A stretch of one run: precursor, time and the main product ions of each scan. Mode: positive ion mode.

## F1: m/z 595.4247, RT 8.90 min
403.193 : 3%
417.132 : 7%
427.122 : 4%
429.161 : 5%
445.143 : 13%
446.181 : 4%
449.171 : 4%
459.158 : 22%
460.177 : 5%
461.156 : 7%
477.140 : 15%
486.124 : 3%
515.242 : 9%
516.152 : 3%
527.218 : 7%
545.181 : 27%
546.240 : 15%
547.219 : 4%
559.203 : 17%
560.220 : 5%
563.173 : 5%
577.172 : 100%
578.119 : 26%

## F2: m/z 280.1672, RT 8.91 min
148.059 : 4%
153.020 : 14%
180.038 : 100%
181.049 : 6%
182.030 : 10%
230.061 : 3%
252.083 : 4%

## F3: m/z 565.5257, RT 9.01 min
166.004 : 12%
429.071 : 21%
430.164 : 5%
446.387 : 5%
447.082 : 26%
448.084 : 7%
519.164 : 3%
520.166 : 3%
528.116 : 3%
528.562 : 3%
529.143 : 24%
530.125 : 5%
546.198 : 21%
547.088 : 100%
547.573 : 6%
548.121 : 15%
548.831 : 3%

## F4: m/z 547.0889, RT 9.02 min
159.928 : 5%
166.032 : 30%
177.015 : 6%
205.001 : 8%
206.989 : 7%
216.031 : 7%
225.027 : 18%
233.097 : 9%
234.044 : 17%
247.038 : 6%
250.093 : 5%
251.090 : 11%
280.136 : 11%
283.039 : 9%
329.101 : 15%
350.991 : 7%
383.077 : 7%
401.051 : 13%
411.128 : 16%
429.102 : 100%
430.096 : 9%
446.700 : 9%
447.091 : 28%
483.124 : 6%
484.178 : 6%
499.194 : 7%
501.153 : 7%
502.194 : 6%
511.105 : 17%
519.145 : 62%
520.064 : 20%
520.195 : 6%
528.420 : 12%
528.645 : 9%
529.144 : 38%
530.136 : 19%

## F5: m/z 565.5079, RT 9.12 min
166.053 : 6%
180.038 : 5%
234.155 : 4%
250.096 : 19%
251.033 : 5%
253.037 : 6%
268.106 : 27%
280.087 : 11%
298.067 : 26%
329.131 : 4%
429.081 : 13%
430.073 : 11%
446.467 : 5%
447.020 : 25%
447.428 : 4%
448.042 : 5%
511.104 : 5%
518.159 : 3%
519.132 : 7%
520.275 : 3%
527.947 : 3%
528.367 : 5%
529.110 : 31%
530.024 : 6%
530.244 : 3%
543.584 : 4%
545.593 : 4%
545.816 : 4%
546.327 : 14%
547.103 : 100%
547.784 : 11%
548.090 : 21%

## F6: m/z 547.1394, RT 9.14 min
166.017 : 26%
180.146 : 6%
234.048 : 15%
235.083 : 9%
244.938 : 5%
250.056 : 15%
251.057 : 5%
252.160 : 7%
280.019 : 10%
291.111 : 6%
329.006 : 6%
336.054 : 10%
383.158 : 6%
399.084 : 6%
411.023 : 5%
418.896 : 7%
419.998 : 5%
429.087 : 82%
429.950 : 6%
442.286 : 5%
447.096 : 25%
448.205 : 5%
471.098 : 7%
484.087 : 5%
497.090 : 5%
511.078 : 9%
512.073 : 8%
513.165 : 9%
514.144 : 9%
519.170 : 100%
520.175 : 26%
527.947 : 9%
529.173 : 51%
529.807 : 7%
530.154 : 10%
531.210 : 6%

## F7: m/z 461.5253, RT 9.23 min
189.047 : 4%
207.003 : 12%
241.095 : 4%
261.114 : 3%
268.076 : 3%
283.119 : 4%
285.172 : 7%
287.038 : 4%
288.117 : 4%
303.012 : 5%
306.054 : 7%
333.069 : 6%
350.016 : 3%
361.084 : 6%
364.090 : 3%
371.127 : 3%
383.200 : 7%
400.178 : 4%
406.226 : 3%
407.150 : 3%
418.237 : 4%
424.236 : 9%
425.200 : 23%
426.179 : 6%
442.219 : 23%
443.274 : 100%
444.272 : 30%
445.101 : 4%

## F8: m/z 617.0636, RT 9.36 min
290.116 : 11%
320.074 : 100%
321.095 : 20%
491.049 : 3%

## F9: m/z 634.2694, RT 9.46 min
272.104 : 5%
290.116 : 18%
291.111 : 3%
320.116 : 13%
321.142 : 3%
337.069 : 12%
506.081 : 6%
586.169 : 23%
587.154 : 8%
602.193 : 3%
603.197 : 10%
604.150 : 100%
605.121 : 23%
616.136 : 4%

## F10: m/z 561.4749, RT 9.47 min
290.017 : 11%
308.044 : 5%
428.089 : 5%
445.066 : 5%
477.068 : 4%
526.126 : 9%
527.144 : 12%
543.077 : 100%
544.115 : 34%
545.098 : 9%

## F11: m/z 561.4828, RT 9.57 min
194.008 : 5%
265.024 : 5%
288.022 : 4%
290.089 : 8%
307.913 : 4%
347.018 : 12%
348.020 : 3%
370.160 : 3%
414.071 : 3%
427.120 : 3%
428.021 : 12%
432.069 : 4%
432.960 : 5%
444.892 : 5%
445.108 : 8%
447.117 : 6%
460.485 : 4%
461.039 : 4%
473.247 : 3%
498.044 : 9%
514.227 : 5%
515.045 : 4%
517.148 : 4%
525.207 : 9%
526.062 : 6%
527.048 : 12%
528.139 : 4%
530.203 : 5%
531.169 : 6%
532.119 : 4%
542.184 : 14%
543.114 : 100%
544.102 : 32%
544.743 : 4%
545.033 : 15%
549.085 : 4%

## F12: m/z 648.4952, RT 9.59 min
211.925 : 4%
307.912 : 4%
317.168 : 12%
319.987 : 3%
321.002 : 5%
321.947 : 4%
331.945 : 3%
332.934 : 6%
333.935 : 6%
335.177 : 100%
336.181 : 20%
350.055 : 5%
361.886 : 9%
362.961 : 7%
364.952 : 18%
365.969 : 5%
382.907 : 3%
383.950 : 3%
391.065 : 3%
391.918 : 95%
392.917 : 20%
416.988 : 4%
444.179 : 3%
461.046 : 5%
471.012 : 4%
488.054 : 4%
488.746 : 3%
519.138 : 7%
519.982 : 8%
521.052 : 6%
547.956 : 8%
605.897 : 3%
618.169 : 5%
630.287 : 5%
631.231 : 6%

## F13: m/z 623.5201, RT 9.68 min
240.948 : 3%
277.236 : 4%
351.079 : 7%
369.104 : 49%
370.018 : 8%
405.086 : 6%
423.146 : 100%
424.134 : 26%
441.116 : 14%
477.166 : 34%
478.206 : 9%
492.045 : 3%
495.147 : 52%
496.191 : 7%
506.080 : 4%
507.156 : 3%
538.044 : 4%
549.022 : 5%
551.130 : 89%
552.123 : 16%
558.001 : 4%
569.168 : 71%
570.190 : 14%

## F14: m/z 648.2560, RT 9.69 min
299.169 : 8%
310.943 : 7%
317.203 : 7%
319.122 : 5%
320.020 : 9%
321.912 : 6%
333.047 : 14%
333.916 : 8%
334.924 : 27%
335.188 : 31%
336.086 : 15%
350.091 : 33%
351.037 : 8%
352.056 : 5%
360.903 : 8%
361.932 : 14%
362.926 : 8%
364.911 : 27%
366.000 : 6%
389.918 : 8%
391.915 : 100%
392.936 : 25%
401.096 : 7%
408.104 : 5%
461.032 : 9%
489.012 : 11%
519.524 : 6%
519.998 : 8%
521.057 : 6%
528.196 : 5%
599.105 : 5%
601.191 : 7%
617.047 : 8%
620.136 : 9%
628.203 : 8%
633.238 : 5%

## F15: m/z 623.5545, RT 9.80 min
292.099 : 28%
296.105 : 44%
309.099 : 70%
310.239 : 25%
311.203 : 35%
325.131 : 30%
327.984 : 22%
336.072 : 34%
338.169 : 23%
369.118 : 35%
423.160 : 100%
424.009 : 37%
437.096 : 45%
467.256 : 30%
473.311 : 24%
477.283 : 57%
478.148 : 31%
489.146 : 22%
491.064 : 22%
495.128 : 41%
506.125 : 28%
551.179 : 89%
557.012 : 23%
558.956 : 33%
569.247 : 49%
570.136 : 25%
573.085 : 30%
575.297 : 24%
587.110 : 31%
590.110 : 36%
593.148 : 32%
604.201 : 81%
604.782 : 24%
605.058 : 26%
606.173 : 77%
607.155 : 27%

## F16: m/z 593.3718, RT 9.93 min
195.028 : 26%
227.084 : 8%
405.158 : 95%
406.180 : 17%
421.148 : 100%
422.184 : 29%
423.223 : 4%
492.074 : 3%
559.116 : 4%
561.200 : 4%
574.189 : 6%
575.032 : 7%
576.207 : 8%

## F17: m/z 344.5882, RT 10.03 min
102.139 : 64%
120.118 : 98%
197.053 : 4%
240.142 : 12%
251.116 : 5%
254.209 : 3%
282.338 : 12%
298.043 : 10%
299.209 : 6%
300.274 : 100%
301.121 : 13%
301.306 : 10%
311.053 : 6%
314.178 : 7%
324.956 : 4%
325.218 : 6%

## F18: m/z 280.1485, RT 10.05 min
147.994 : 5%
153.007 : 11%
180.036 : 100%
180.995 : 4%
182.055 : 12%

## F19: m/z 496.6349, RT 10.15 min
184.043 : 3%
236.125 : 4%
296.111 : 100%
297.113 : 14%
314.142 : 8%
480.313 : 56%

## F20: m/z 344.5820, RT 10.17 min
101.954 : 12%
120.118 : 63%
151.053 : 13%
152.053 : 10%
159.022 : 19%
163.124 : 84%
166.897 : 24%
201.115 : 16%
207.210 : 10%
216.084 : 13%
227.053 : 9%
240.208 : 93%
240.991 : 11%
241.302 : 34%
244.859 : 18%
266.145 : 18%
271.259 : 21%
275.084 : 12%
281.250 : 19%
286.115 : 17%
297.828 : 20%
298.345 : 34%
300.272 : 50%
307.178 : 10%
308.084 : 10%
325.118 : 100%
326.185 : 15%
326.990 : 12%
328.147 : 19%

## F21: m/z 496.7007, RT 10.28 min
196.083 : 3%
236.105 : 5%
296.093 : 100%
297.085 : 15%
298.136 : 3%
314.082 : 9%
322.970 : 12%
367.982 : 12%
383.150 : 3%
385.122 : 3%
397.072 : 9%
407.229 : 6%
414.965 : 3%
419.188 : 5%
441.099 : 8%
450.126 : 4%
451.055 : 4%
460.097 : 3%
463.206 : 9%
476.677 : 3%
477.117 : 13%
478.153 : 11%
479.270 : 10%
480.323 : 86%
492.540 : 4%

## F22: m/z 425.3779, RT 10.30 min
185.135 : 6%
199.131 : 6%
209.091 : 5%
215.084 : 5%
223.068 : 9%
231.098 : 8%
251.177 : 6%
253.161 : 10%
259.084 : 7%
261.080 : 7%
263.122 : 6%
265.198 : 10%
269.131 : 8%
271.117 : 7%
281.113 : 11%
283.129 : 29%
284.152 : 7%
295.143 : 7%
300.121 : 10%
301.118 : 15%
319.100 : 6%
322.309 : 8%
323.190 : 11%
335.224 : 6%
337.187 : 23%
355.168 : 10%
361.194 : 7%
377.265 : 22%
378.267 : 8%
379.270 : 29%
380.241 : 10%
389.204 : 12%
395.219 : 11%
397.248 : 10%
407.233 : 100%
408.238 : 25%

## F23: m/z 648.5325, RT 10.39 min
283.898 : 3%
317.211 : 4%
333.141 : 3%
335.150 : 100%
336.048 : 32%
337.128 : 8%
351.124 : 9%
353.145 : 5%
364.961 : 3%
390.860 : 4%
391.884 : 27%
392.914 : 9%
472.104 : 4%
618.044 : 3%
629.225 : 4%
630.283 : 6%
631.087 : 10%

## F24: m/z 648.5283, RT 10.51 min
333.952 : 4%
335.189 : 100%
336.125 : 33%
391.903 : 15%
392.868 : 6%
521.219 : 3%
617.077 : 3%

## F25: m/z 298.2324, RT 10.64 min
148.072 : 4%
152.990 : 7%
180.035 : 79%
181.023 : 5%
182.042 : 5%
184.048 : 12%
268.254 : 3%
278.041 : 3%
279.250 : 8%
280.028 : 100%
280.892 : 5%
281.135 : 5%

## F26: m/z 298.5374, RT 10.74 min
153.011 : 13%
179.968 : 52%
180.078 : 11%
180.958 : 13%
182.050 : 4%
230.178 : 6%
279.282 : 10%
280.032 : 100%
280.967 : 3%
281.273 : 10%

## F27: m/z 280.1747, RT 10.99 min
120.100 : 4%
148.046 : 4%
149.034 : 3%
153.033 : 11%
153.989 : 4%
180.020 : 100%
181.048 : 4%
182.055 : 11%
252.135 : 4%

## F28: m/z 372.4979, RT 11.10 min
120.109 : 10%
159.116 : 7%
181.960 : 6%
227.061 : 12%
228.084 : 9%
250.178 : 7%
258.926 : 13%
268.216 : 23%
268.336 : 5%
269.220 : 12%
271.115 : 5%
272.928 : 7%
282.295 : 13%
289.097 : 6%
297.209 : 5%
301.053 : 12%
327.081 : 5%
328.115 : 7%
329.108 : 4%
331.666 : 6%
335.054 : 7%
336.147 : 5%
337.209 : 5%
341.934 : 5%
350.797 : 5%
353.248 : 100%
354.242 : 42%
354.949 : 12%
355.251 : 15%
361.299 : 4%
362.178 : 5%

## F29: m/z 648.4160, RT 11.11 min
247.045 : 11%
317.252 : 15%
319.126 : 15%
322.010 : 23%
332.946 : 9%
333.214 : 16%
333.938 : 10%
334.217 : 15%
334.846 : 16%
335.121 : 11%
336.164 : 35%
350.086 : 9%
352.100 : 11%
354.128 : 24%
361.943 : 10%
362.926 : 14%
364.966 : 22%
391.896 : 61%
392.924 : 13%
408.140 : 9%
435.144 : 16%
463.138 : 38%
464.113 : 9%
477.154 : 13%
489.050 : 13%
518.154 : 10%
519.200 : 52%
520.177 : 71%
521.138 : 25%
535.242 : 20%
536.235 : 12%
615.162 : 13%
618.202 : 100%
619.253 : 39%
628.999 : 8%
630.260 : 10%

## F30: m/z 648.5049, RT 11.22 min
189.051 : 3%
236.014 : 7%
306.040 : 4%
317.175 : 8%
335.135 : 47%
336.055 : 100%
337.112 : 12%
352.095 : 4%
354.044 : 7%
364.943 : 4%
391.868 : 9%
434.133 : 4%
484.261 : 3%
494.107 : 4%
521.279 : 4%
533.213 : 4%
534.124 : 13%
535.144 : 6%
617.209 : 6%
618.266 : 28%
619.303 : 6%
629.306 : 5%
630.319 : 11%
631.242 : 5%

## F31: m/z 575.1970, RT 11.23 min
411.309 : 3%
455.296 : 100%
456.267 : 26%
457.331 : 5%
471.307 : 4%
495.303 : 21%
496.283 : 5%
556.231 : 9%
557.230 : 3%

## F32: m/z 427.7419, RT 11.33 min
131.047 : 10%
145.065 : 7%
147.094 : 10%
159.131 : 11%
173.143 : 10%
187.131 : 7%
195.143 : 7%
199.151 : 8%
211.119 : 7%
215.033 : 9%
229.183 : 6%
239.097 : 6%
245.136 : 6%
249.152 : 6%
257.201 : 8%
259.138 : 6%
267.172 : 11%
269.112 : 9%
285.125 : 47%
293.108 : 7%
297.144 : 11%
303.145 : 29%
304.153 : 6%
311.241 : 8%
322.260 : 6%
325.243 : 8%
327.218 : 8%
339.239 : 12%
357.205 : 6%
363.260 : 6%
366.140 : 9%
381.282 : 15%
391.260 : 16%
392.250 : 6%
409.248 : 100%
410.279 : 20%

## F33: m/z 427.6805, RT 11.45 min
143.068 : 8%
145.123 : 14%
147.094 : 10%
199.014 : 9%
211.057 : 11%
213.147 : 8%
215.077 : 7%
225.148 : 9%
227.105 : 9%
237.095 : 9%
239.061 : 9%
241.081 : 10%
249.120 : 8%
255.071 : 9%
257.171 : 8%
267.087 : 13%
269.076 : 15%
271.150 : 12%
277.048 : 9%
283.079 : 13%
285.136 : 50%
286.158 : 8%
301.170 : 9%
303.089 : 41%
311.366 : 15%
327.167 : 12%
328.121 : 10%
339.107 : 14%
363.311 : 8%
366.124 : 8%
381.330 : 17%
391.256 : 25%
408.215 : 11%
409.270 : 100%
410.254 : 26%
411.176 : 10%

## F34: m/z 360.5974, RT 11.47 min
136.041 : 6%
261.948 : 5%
268.267 : 100%
269.253 : 15%
272.834 : 3%
297.991 : 5%
323.303 : 3%
341.228 : 15%
342.239 : 32%

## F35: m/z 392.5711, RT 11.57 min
117.103 : 19%
131.075 : 26%
133.074 : 19%
143.033 : 19%
144.036 : 26%
145.098 : 37%
155.074 : 23%
157.035 : 28%
159.129 : 65%
161.131 : 34%
172.071 : 100%
173.110 : 62%
174.072 : 89%
175.153 : 24%
187.067 : 17%
197.082 : 17%
201.118 : 33%
216.094 : 15%
224.059 : 20%
226.109 : 29%
237.096 : 20%
238.124 : 26%
239.087 : 19%
240.068 : 16%
249.135 : 20%
251.131 : 18%
252.138 : 28%
265.148 : 16%
266.121 : 28%
267.183 : 35%
268.172 : 37%
363.166 : 21%
364.240 : 24%
375.212 : 19%
377.177 : 17%
378.258 : 15%

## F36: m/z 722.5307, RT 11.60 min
336.101 : 29%
405.179 : 24%
407.260 : 54%
423.335 : 21%
425.179 : 28%
538.266 : 20%
539.275 : 20%
561.230 : 19%
604.210 : 20%
609.279 : 22%
635.380 : 19%
636.271 : 37%
637.369 : 35%
640.298 : 31%
657.238 : 49%
660.244 : 32%
662.227 : 39%
668.328 : 46%
672.294 : 25%
673.109 : 32%
673.329 : 22%
674.364 : 24%
675.073 : 22%
675.328 : 31%
676.440 : 36%
684.341 : 22%
686.334 : 49%
687.245 : 28%
690.475 : 20%
698.117 : 23%
702.041 : 53%
702.413 : 83%
703.229 : 60%
703.450 : 27%
704.311 : 100%
705.264 : 57%

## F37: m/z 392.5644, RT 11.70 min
135.027 : 22%
136.115 : 16%
145.031 : 26%
148.927 : 27%
155.001 : 25%
159.054 : 18%
160.060 : 15%
161.171 : 16%
172.028 : 75%
173.078 : 19%
174.079 : 21%
175.176 : 41%
183.142 : 15%
189.142 : 18%
196.147 : 15%
215.206 : 18%
237.013 : 18%
249.156 : 19%
251.092 : 17%
252.189 : 21%
265.223 : 21%
266.154 : 25%
267.056 : 41%
268.122 : 100%
280.112 : 20%
293.161 : 40%
300.136 : 19%
303.120 : 21%
308.980 : 15%
321.196 : 25%
347.133 : 19%
363.115 : 16%
373.186 : 47%
373.306 : 18%
374.243 : 21%
375.208 : 40%

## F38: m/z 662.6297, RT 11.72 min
195.994 : 5%
218.050 : 15%
236.095 : 9%
336.123 : 100%
337.109 : 15%
349.113 : 10%
349.360 : 3%
350.172 : 6%
354.128 : 5%
408.145 : 3%
449.177 : 35%
449.980 : 4%
467.272 : 5%
489.235 : 6%
495.179 : 12%
535.188 : 9%
543.220 : 4%
549.208 : 86%
550.236 : 28%
551.238 : 11%
589.179 : 3%
604.114 : 4%
607.217 : 9%
608.182 : 3%
617.149 : 9%
645.196 : 4%

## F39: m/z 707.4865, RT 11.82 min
381.146 : 7%
391.205 : 11%
393.279 : 16%
395.273 : 9%
399.120 : 9%
400.174 : 7%
431.330 : 16%
523.212 : 6%
525.219 : 10%
564.244 : 6%
564.482 : 7%
570.280 : 7%
571.220 : 7%
588.276 : 31%
590.217 : 6%
623.246 : 7%
638.308 : 6%
641.265 : 10%
642.246 : 8%
656.292 : 14%
657.248 : 17%
657.548 : 6%
658.292 : 12%
661.202 : 7%
663.230 : 7%
670.338 : 27%
670.503 : 7%
671.265 : 10%
671.478 : 6%
672.260 : 6%
674.345 : 10%
675.254 : 10%
688.323 : 100%
689.322 : 53%
689.488 : 6%
690.268 : 14%

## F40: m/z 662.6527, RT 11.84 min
272.095 : 10%
296.066 : 14%
297.104 : 10%
316.180 : 12%
336.143 : 53%
337.119 : 8%
349.191 : 21%
350.116 : 8%
365.081 : 8%
408.160 : 8%
449.208 : 14%
459.231 : 9%
460.243 : 8%
461.177 : 21%
490.402 : 7%
495.214 : 31%
531.304 : 9%
543.296 : 10%
549.157 : 42%
551.205 : 28%
575.298 : 9%
576.479 : 9%
607.050 : 10%
607.299 : 16%
613.980 : 9%
617.168 : 34%
619.358 : 14%
627.404 : 9%
629.164 : 7%
640.706 : 11%
641.291 : 20%
642.321 : 85%
642.907 : 29%
643.312 : 100%
644.348 : 20%
659.246 : 8%

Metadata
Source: Fungi
Acquired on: amaZon X
Preparation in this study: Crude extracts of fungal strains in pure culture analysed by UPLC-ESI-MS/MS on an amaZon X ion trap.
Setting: root endosphere isolate
Material: crude extract of pure fungal culture
Method: UPLC-ESI-MS/MS, amaZon X
Data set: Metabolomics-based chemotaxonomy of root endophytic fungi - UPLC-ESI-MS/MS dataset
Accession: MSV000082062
